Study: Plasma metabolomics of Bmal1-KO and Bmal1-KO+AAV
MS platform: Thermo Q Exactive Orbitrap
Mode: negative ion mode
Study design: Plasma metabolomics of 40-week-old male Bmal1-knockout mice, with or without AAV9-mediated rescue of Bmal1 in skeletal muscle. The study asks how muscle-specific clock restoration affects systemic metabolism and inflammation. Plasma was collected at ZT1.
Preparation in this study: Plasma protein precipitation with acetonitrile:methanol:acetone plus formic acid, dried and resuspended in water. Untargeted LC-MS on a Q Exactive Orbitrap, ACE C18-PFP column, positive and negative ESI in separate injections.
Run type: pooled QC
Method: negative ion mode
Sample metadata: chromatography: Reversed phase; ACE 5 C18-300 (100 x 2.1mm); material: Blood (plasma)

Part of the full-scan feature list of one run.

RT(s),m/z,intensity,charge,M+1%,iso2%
682,520.909,5.2e4,-,-,-
682,240.059,4.3e4,-,-,-
682,514.892,3.4e4,-,-,-
682,223.028,3.1e4,-,-,-
682,241.056,2.5e4,-,-,-
682,299.186,2.4e4,-,-,-
682,356.132,6.9e4,1,22,-
683,139.999,2.7e4,-,-,-
683,362.940,2.9e4,-,-,-
683,500.278,2.4e4,-,-,-
684,211.134,1.2e5,1,14,-
684,169.087,1.3e5,1,9,-
684,267.121,3.0e4,-,-,-
685,213.015,2.5e4,-,-,-
685,199.134,1.3e5,-,-,-
686,384.935,9.1e4,-,-,-
686,294.953,3.0e4,-,-,-
687,211.097,2.1e4,-,-,-
687,227.129,1.3e5,1,13,-
688,92.006,6.2e4,-,-,-
688,378.918,5.0e4,-,-,-
688,217.144,6.8e4,1,13,-
689,588.330,2.8e4,-,-,-
689,356.132,7.3e4,1,16,-
689,171.066,1.6e5,1,10,-
690,255.121,7.7e4,1,12,-
690,199.097,6.6e4,1,16,-
690,203.129,3.6e4,-,-,-
691,90.027,3.5e4,-,-,-
691,251.092,1.2e5,1,12,-
691,151.040,6.5e4,-,-,-
692,524.277,1.6e5,1,31,-
692,256.939,4.6e4,-,-,-
692,261.134,3.4e4,-,-,-
692,258.935,2.9e4,-,-,-
692,144.961,2.0e4,-,-,-
692,188.951,1.6e5,1,10,61
693,253.106,4.3e4,1,15,-
693,299.186,3.4e4,1,23,-
693,152.035,2.9e4,-,-,-
694,213.149,6.9e4,1,16,-
696,315.181,8.8e4,1,18,-
696,190.051,4.9e4,1,13,-
696,289.069,4.3e4,1,17,-
696,269.130,3.9e4,-,-,-
698,202.967,2.1e4,-,-,-
699,287.186,2.5e4,-,-,-
700,197.060,3.2e4,-,-,-
700,129.976,1.5e5,1,2,-
700,387.286,4.5e4,1,24,-
700,333.130,2.8e4,-,-,-
701,249.113,5.1e4,1,18,-
702,183.102,7.2e4,1,12,-
702,313.202,2.0e4,-,-,-
702,211.134,1.1e5,1,15,-
702,183.139,2.4e4,-,-,-
702,92.006,6.3e4,-,-,-
702,174.002,5.3e4,-,-,-
702,225.113,2.2e4,-,-,-
703,357.093,1.3e5,1,17,-
703,425.080,3.6e4,1,20,-
703,465.225,3.0e4,1,25,-
703,305.079,2.5e4,-,-,-
703,493.068,2.0e4,-,-,-
703,978.679,2.4e4,1,66,-
703,311.087,2.2e4,-,-,-
703,270.207,4.2e4,1,17,-
703,267.123,2.0e4,-,-,-
704,315.046,4.0e4,-,-,-
704,291.084,2.1e4,-,-,-
704,264.048,6.4e4,1,11,-
704,181.087,4.1e4,-,-,-
705,269.137,1.5e5,1,13,-
705,180.080,2.7e4,-,-,-
705,337.124,2.0e4,-,-,-
706,185.118,1.2e5,1,10,-
706,303.144,2.8e4,-,-,-
706,476.277,2.1e4,1,26,-
706,343.224,2.7e4,-,-,-
708,255.160,9.9e4,1,17,-
709,229.180,1.2e5,1,16,-
709,165.055,7.2e4,1,10,-
709,299.186,5.7e4,1,16,-
709,319.079,4.7e4,1,15,-
709,297.169,2.5e4,-,-,-
709,197.118,2.1e4,-,-,-
709,313.201,2.0e4,-,-,-
710,283.116,3.1e4,-,-,-
710,397.220,8.7e4,-,-,-
710,321.131,7.5e4,1,16,-
710,209.154,6.8e4,1,21,-
710,170.985,4.4e4,-,-,-
710,287.222,3.2e4,1,22,-
712,223.134,5.0e4,1,15,-
712,199.134,8.6e4,1,10,-
712,217.144,6.2e4,1,13,-
712,269.137,7.8e4,1,15,-
714,205.087,2.0e4,-,-,-
715,223.097,7.3e4,1,13,-
716,215.165,8.9e4,1,14,-
